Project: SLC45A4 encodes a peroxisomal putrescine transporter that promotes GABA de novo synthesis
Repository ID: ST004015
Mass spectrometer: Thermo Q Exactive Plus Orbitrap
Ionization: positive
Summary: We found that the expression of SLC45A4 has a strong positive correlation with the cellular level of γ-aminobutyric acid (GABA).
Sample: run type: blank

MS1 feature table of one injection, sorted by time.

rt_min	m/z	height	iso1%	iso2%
13.85	220.970	2.3e4	-	-
13.85	200.164	2.1e4	-	-
13.86	266.891	2.1e4	-	-
13.87	124.024	2.1e4	-	-
13.88	101.108	2.3e4	-	-
13.88	91.055	2.1e4	-	-
13.89	209.153	2.4e4	-	-
13.89	305.159	2.3e4	-	-
13.89	120.089	2.0e4	-	-
13.89	267.171	2.1e4	-	-
13.89	262.897	2.0e4	-	-
13.90	268.915	2.2e4	-	-
13.91	85.042	2.3e4	-	-
13.91	184.097	2.1e4	-	-
13.91	157.049	2.5e4	-	-
13.91	183.965	2.2e4	-	-
13.92	350.217	2.6e4	-	-
13.94	128.082	2.1e4	-	-
13.96	162.091	2.8e4	-	-
13.97	85.042	2.4e4	-	-
14.06	306.263	2.9e4	-	-
14.06	372.065	2.4e4	-	-
14.06	388.253	2.1e4	-	-
14.08	239.665	2.1e4	-	-
14.10	323.002	2.3e4	-	-
14.10	85.042	2.3e4	-	-
14.10	332.952	2.2e4	-	-
14.11	285.188	2.9e4	-	-
14.14	187.107	2.3e4	-	-
14.14	85.042	2.2e4	-	-
14.15	235.117	2.3e4	-	-
14.15	266.196	2.6e4	-	-
14.15	230.175	2.1e4	-	-
14.17	344.243	2.1e4	-	-
14.17	183.102	2.4e4	-	-
14.18	152.070	2.5e4	-	-
14.18	286.201	2.3e4	-	-
14.20	270.884	2.1e4	-	-
14.23	416.867	2.1e4	-	-
14.25	225.109	2.3e4	-	-
14.25	305.948	2.2e4	-	-
14.25	85.041	2.6e4	-	-
14.27	101.079	2.1e4	-	-
14.28	384.207	3.4e4	-	-
14.28	101.116	2.6e4	-	-
14.30	413.266	2.5e4	-	-
14.30	238.180	2.4e4	-	-
14.32	278.131	2.2e4	-	-
14.34	224.128	2.3e4	-	-
14.35	229.235	2.2e4	-	-
14.38	85.042	2.5e4	-	-
14.39	305.948	2.2e4	-	-
14.40	130.123	2.2e4	-	-
14.41	399.177	2.1e4	-	-
14.44	91.055	2.4e4	-	-
14.44	182.139	2.1e4	-	-
14.45	239.665	2.2e4	-	-
14.46	109.101	2.3e4	-	-
14.47	362.902	2.1e4	-	-
14.47	128.082	2.1e4	-	-
14.48	301.212	2.3e4	-	-
14.49	268.915	2.2e4	-	-
14.49	347.959	2.6e4	-	-
14.49	155.118	2.3e4	-	-
14.51	120.089	2.1e4	-	-
14.52	180.102	2.5e4	-	-
14.53	85.042	2.4e4	-	-
14.53	214.180	2.0e4	-	-
14.58	85.042	2.5e4	-	-
14.61	165.091	2.2e4	-	-
14.62	204.123	2.2e4	-	-
14.62	142.035	2.0e4	-	-
14.63	85.042	2.5e4	-	-
14.65	297.991	2.5e4	-	-
14.65	186.185	2.4e4	-	-
14.69	101.108	2.1e4	-	-
14.69	323.002	2.1e4	-	-
14.70	85.042	2.3e4	-	-
14.73	85.042	2.4e4	-	-
14.74	181.982	2.3e4	-	-
14.74	224.881	3.4e4	-	-
14.74	312.253	2.3e4	-	-
14.75	266.174	2.1e4	-	-
14.75	164.092	2.1e4	-	-
14.76	85.042	2.3e4	-	-
14.76	118.069	2.2e4	-	-
14.80	91.055	2.3e4	-	-
14.80	266.891	2.3e4	-	-
14.81	218.974	2.1e4	-	-
14.82	224.128	2.0e4	-	-
14.83	305.159	2.2e4	-	-
14.86	85.041	2.8e4	-	-
14.86	209.153	2.1e4	-	-
14.89	249.206	2.5e4	-	-
14.92	229.235	2.4e4	-	-
14.92	85.042	2.8e4	-	-
14.97	85.042	2.2e4	-	-
14.98	220.970	2.4e4	-	-
15.00	342.238	2.3e4	-	-
15.00	337.212	2.0e4	-	-
15.01	147.080	2.1e4	-	-
15.02	85.042	2.4e4	-	-
15.02	128.082	2.2e4	-	-
15.02	180.102	2.1e4	-	-
15.04	91.055	2.3e4	-	-
15.04	402.210	2.6e4	-	-
15.05	204.123	2.1e4	-	-
15.07	445.383	2.7e4	-	-
15.08	202.943	2.7e4	-	-
15.09	85.042	2.5e4	-	-
15.10	125.107	2.1e4	-	-
15.12	169.126	2.3e4	-	-
15.14	432.899	2.8e4	-	-
15.14	222.112	2.1e4	-	-
15.15	229.962	4.1e4	-	-
15.20	85.042	2.4e4	-	-
15.21	212.936	2.5e4	-	-
15.21	91.054	2.2e4	-	-
15.22	180.109	3.4e4	-	-
15.22	299.110	2.3e4	-	-
15.22	350.896	2.1e4	-	-
15.23	319.895	2.1e4	-	-
15.24	416.867	2.3e4	-	-
15.24	304.008	2.2e4	-	-
15.25	295.934	2.5e4	-	-
15.26	186.185	2.1e4	-	-
15.26	402.882	2.7e4	-	-
15.26	213.931	2.3e4	-	-
15.27	474.909	2.4e4	-	-
15.28	240.144	2.4e4	-	-
15.28	91.055	2.0e4	-	-
15.29	466.979	2.9e4	-	-
15.29	253.923	2.9e4	-	-
15.29	85.042	2.4e4	-	-
15.30	524.903	2.2e4	-	-
15.30	526.882	2.6e4	-	-
15.30	400.903	2.3e4	-	-
15.38	85.042	2.6e4	-	-
15.39	303.977	2.3e4	-	-
15.39	91.054	2.2e4	-	-
15.39	330.008	2.1e4	-	-
15.44	332.894	2.1e4	-	-
15.45	388.253	2.0e4	-	-
15.46	105.043	2.1e4	-	-
15.46	173.078	3.7e4	-	-
15.47	302.243	2.2e4	-	-
15.48	408.938	4.8e4	-	-
15.48	130.097	2.2e4	-	-
15.50	85.042	2.6e4	-	-
15.50	257.932	2.4e4	-	-
15.52	188.117	3.0e4	-	-
15.52	508.990	2.4e4	-	-
15.52	490.940	2.2e4	-	-
15.54	85.042	2.7e4	-	-
15.54	444.931	2.1e4	-	-
15.55	143.995	2.7e4	-	-
15.56	427.991	3.2e4	-	-
15.58	242.052	3.6e4	-	-
15.58	182.026	2.2e4	-	-
15.59	85.042	2.4e4	-	-
15.59	167.169	2.3e4	-	-
15.61	297.991	2.6e4	-	-
15.61	232.657	2.0e4	-	-
15.62	584.976	2.3e4	-	-
15.62	183.024	2.2e4	-	-
15.63	411.009	3.4e4	-	-
15.63	116.986	2.7e4	-	-
15.63	204.016	2.1e4	-	-
15.64	124.024	2.6e4	-	-
15.64	117.114	3.8e4	-	-
15.64	323.002	2.9e4	-	-
15.64	222.112	2.2e4	-	-
15.65	181.981	2.2e4	-	-
15.66	177.007	3.7e4	-	-
15.66	240.999	3.1e4	-	-
15.67	85.042	2.8e4	-	-
15.68	404.993	2.2e4	-	-
15.69	260.044	4.8e4	-	-
15.69	91.441	4.4e4	-	-
15.69	337.212	2.6e4	-	-
15.69	147.162	2.2e4	-	-
15.69	84.081	2.1e4	-	-
15.70	219.017	2.2e4	-	-
15.71	142.035	2.6e4	-	-
15.71	202.056	2.3e4	-	-
15.71	159.185	2.3e4	-	-
15.71	224.128	2.2e4	-	-
15.72	85.042	2.5e4	-	-
15.72	404.911	2.5e4	-	-
15.73	362.901	3.2e4	-	-
15.74	262.888	3.1e4	-	-
15.74	218.974	2.9e4	-	-
15.74	284.869	2.5e4	-	-
15.74	152.070	2.4e4	-	-
15.75	174.112	3.1e4	-	-
15.75	328.926	4.3e4	-	-
15.75	235.117	3.1e4	-	-
15.75	130.050	2.1e4	-	-
15.76	286.915	4.6e4	-	-
15.76	154.645	3.2e4	-	-
